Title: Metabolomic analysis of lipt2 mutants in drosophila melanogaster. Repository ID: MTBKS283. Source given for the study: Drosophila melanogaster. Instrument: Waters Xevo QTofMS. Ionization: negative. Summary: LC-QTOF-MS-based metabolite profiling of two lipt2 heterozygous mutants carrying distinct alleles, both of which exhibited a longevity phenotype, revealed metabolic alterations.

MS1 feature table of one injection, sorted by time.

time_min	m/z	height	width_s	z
0.16	119.038	2.2e1	11	-
0.24	202.987	2.9e1	6	-
0.31	217.006	7.3e1	6	-
0.32	201.026	6.4e2	6	1
0.32	187.010	1.2e2	2	-
0.32	269.019	3.4e1	3	-
0.33	283.029	9.5e1	5	-
0.35	156.991	1.0e3	5	1
0.35	141.017	1.0e3	5	1
0.35	142.976	1.2e2	6	-
0.35	127.002	1.2e2	6	1
0.35	299.005	1.2e2	5	1
0.35	396.985	8.1e1	4	1
0.35	495.966	2.2e1	4	-
0.36	434.954	1.0e2	5	-
0.36	418.974	6.0e1	4	-
0.36	450.928	5.5e1	3	-
0.36	173.105	4.7e1	6	-
0.37	223.024	5.2e1	4	-
0.37	289.996	3.2e1	3	-
0.37	469.981	2.6e1	4	-
0.37	354.948	2.0e1	4	-
0.38	236.066	1.7e2	3	-
0.38	252.040	1.1e2	3	-
0.38	347.093	5.5e1	4	-
0.39	154.062	7.8e2	4	1
0.39	152.084	4.4e2	3	-
0.40	170.045	4.9e1	2	-
0.42	334.127	9.2e1	5	-
0.43	124.007	1.3e3	4	1
0.43	145.062	4.9e2	5	-
0.43	88.040	1.7e2	5	-
0.43	89.025	1.5e2	6	1
0.43	104.036	1.2e2	4	-
0.43	239.080	8.9e1	7	-
0.43	143.035	5.2e1	4	-
0.43	102.059	1.8e1	4	-
0.44	179.056	6.4e2	5	-
0.44	101.024	1.3e2	6	-
0.44	71.014	1.1e2	6	-
